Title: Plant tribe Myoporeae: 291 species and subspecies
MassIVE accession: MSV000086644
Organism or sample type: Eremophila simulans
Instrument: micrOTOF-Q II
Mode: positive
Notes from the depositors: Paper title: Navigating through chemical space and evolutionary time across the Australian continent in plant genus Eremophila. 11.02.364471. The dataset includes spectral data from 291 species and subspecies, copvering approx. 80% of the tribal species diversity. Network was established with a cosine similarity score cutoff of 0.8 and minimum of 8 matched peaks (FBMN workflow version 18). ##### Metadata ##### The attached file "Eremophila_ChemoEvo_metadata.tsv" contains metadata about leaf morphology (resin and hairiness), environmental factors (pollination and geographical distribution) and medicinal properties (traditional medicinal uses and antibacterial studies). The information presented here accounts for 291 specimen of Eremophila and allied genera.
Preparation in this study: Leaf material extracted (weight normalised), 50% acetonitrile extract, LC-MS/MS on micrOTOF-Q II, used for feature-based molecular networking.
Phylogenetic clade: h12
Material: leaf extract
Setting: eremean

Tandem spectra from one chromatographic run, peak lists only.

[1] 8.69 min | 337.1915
81.070	209
85.064	248
95.085	160
105.068	152
107.083	92
109.099	125
119.084	120
131.081	105
133.101	174
137.094	85
145.102	160
147.118	182
149.094	165
157.097	134
159.117	132
173.131	184
177.127	96
187.111	116
187.142	132
197.140	140
199.143	131
205.154	87
213.166	117
215.142	211
227.138	93
227.177	101
229.156	130
233.158	84
245.156	307
255.178	236
257.194	100
273.184	999
274.184	218
289.187	100
291.196	313
292.203	108

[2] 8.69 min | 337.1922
81.071	105
85.062	150
97.065	76
113.056	94
119.086	188
131.087	85
133.100	68
135.082	104
135.117	64
145.100	197
147.077	91
147.117	126
149.096	107
157.102	164
159.114	121
161.100	76
161.127	83
171.116	102
173.134	104
187.110	84
187.150	166
197.134	66
213.123	77
213.167	129
215.141	187
227.146	95
228.145	71
245.153	183
246.168	72
255.173	173
257.156	66
273.185	999
274.186	188
289.211	64
291.199	375
292.202	111

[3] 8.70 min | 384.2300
113.060	33
149.095	28
189.122	38
199.152	21
227.139	26
239.182	25
245.161	33
257.193	64
267.174	31
275.200	496
276.204	90
285.186	133
286.188	23
303.194	999
304.200	171
305.199	29
321.205	123
322.202	48
331.187	35
349.197	77
350.204	22

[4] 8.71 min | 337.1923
81.070	111
85.064	203
95.083	109
105.072	101
109.066	99
113.059	88
119.087	67
121.102	96
131.088	81
145.106	105
147.081	158
147.115	152
149.100	72
157.121	98
159.115	101
161.130	109
171.113	73
173.129	170
175.112	102
187.110	92
187.146	164
197.128	106
199.145	69
203.141	67
205.159	71
213.167	125
215.143	161
216.144	108
245.154	172
246.159	63
255.178	152
271.202	75
273.184	999
274.186	188
291.195	334
292.193	103

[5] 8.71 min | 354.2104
71.048	52
81.067	56
113.064	67
121.099	53
123.110	76
135.082	56
137.096	52
143.088	60
147.083	138
147.117	89
155.090	53
163.121	53
183.129	71
185.141	91
187.111	71
187.150	105
189.101	64
197.123	64
215.140	166
227.138	88
231.131	75
233.153	61
245.156	78
255.177	122
257.153	63
273.185	999
274.187	215
275.168	99
286.198	64
289.212	73
290.171	57
291.197	530
292.201	169
293.176	54
301.174	52
319.188	249

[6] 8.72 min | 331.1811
81.067	188
91.053	119
93.070	147
95.083	187
119.083	107
131.088	156
133.101	203
137.097	109
145.103	229
171.116	200
183.117	867
184.120	176
185.095	112
187.110	102
195.113	180
199.120	103
209.136	127
211.170	116
213.128	126
217.116	98
219.111	99
221.179	99
223.150	999
224.150	196
225.164	145
226.171	116
229.119	247
231.107	107
241.197	102
267.173	143
269.155	379
270.159	125
285.189	133
287.199	99
297.196	104
315.208	96

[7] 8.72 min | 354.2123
85.068	80
93.068	102
95.082	67
109.099	115
113.060	66
131.086	72
133.101	80
135.080	85
141.065	70
145.104	73
147.083	116
173.095	65
173.136	58
175.110	73
185.133	116
187.136	80
207.062	68
213.128	69
214.129	60
215.140	104
227.148	74
229.159	56
231.173	65
233.151	75
245.151	76
255.173	58
257.153	63
271.173	75
273.184	999
274.191	170
275.170	88
289.180	85
291.198	515
292.196	156
319.191	166
337.205	64

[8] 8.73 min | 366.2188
113.059	36
119.083	24
131.084	21
137.096	44
147.078	26
147.113	26
149.094	32
159.114	40
161.131	32
163.111	61
183.116	42
189.128	106
191.106	29
199.150	39
201.130	21
219.140	27
223.145	37
227.142	33
229.123	21
235.166	35
243.172	32
245.156	53
247.205	25
257.189	79
267.174	27
269.157	35
275.201	999
276.204	167
283.173	21
285.183	113
286.187	25
303.196	608
304.198	116
313.179	29
321.207	25
349.198	31

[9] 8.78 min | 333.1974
69.070	128
93.069	124
95.086	180
97.066	98
105.071	151
107.085	136
111.082	87
131.086	241
133.102	238
135.076	121
135.118	112
143.090	95
145.101	999
146.106	102
147.117	87
157.103	107
159.115	161
161.095	139
169.102	126
171.121	149
183.116	178
185.133	87
191.104	114
197.136	131
199.147	95
201.127	130
201.164	375
211.144	146
213.131	112
225.164	92
227.181	127
231.142	115
241.198	92
269.183	119
287.196	132
315.195	92

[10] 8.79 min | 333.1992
67.053	85
69.069	138
81.070	89
95.085	109
105.072	101
107.088	69
109.101	71
119.083	130
131.087	142
133.102	209
143.083	100
145.101	999
146.105	87
147.079	97
157.097	76
159.078	90
161.093	132
161.133	101
171.116	79
172.124	72
183.116	88
185.137	95
189.122	91
191.105	129
197.132	156
199.146	131
201.164	331
205.090	75
211.147	70
213.127	205
227.136	77
231.140	70
251.178	131
257.153	96
269.188	132
271.170	99

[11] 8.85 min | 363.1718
67.055	77
81.073	65
85.063	59
95.048	118
109.097	65
149.093	108
163.072	76
164.075	67
173.095	86
173.130	67
177.091	70
183.119	63
187.113	108
201.092	131
215.111	73
225.168	94
227.147	62
229.186	71
235.141	60
243.178	194
243.253	62
253.163	96
255.174	83
263.152	76
271.171	381
272.177	76
273.185	73
281.154	129
284.216	71
289.188	126
299.164	999
300.168	207
301.177	144
303.195	116
317.177	183
319.190	81

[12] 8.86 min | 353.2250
69.068	194
79.053	214
85.065	193
93.068	201
95.085	350
105.070	357
107.086	294
119.087	420
121.065	363
121.102	288
131.083	189
133.100	351
135.080	712
137.098	415
149.098	357
159.115	290
161.102	192
161.134	218
173.107	190
173.132	232
175.111	505
179.107	357
189.128	202
201.127	218
203.143	205
203.178	595
213.129	273
215.172	219
219.136	267
229.161	244
231.174	218
249.181	387
261.219	459
271.207	322
289.219	999
335.218	294
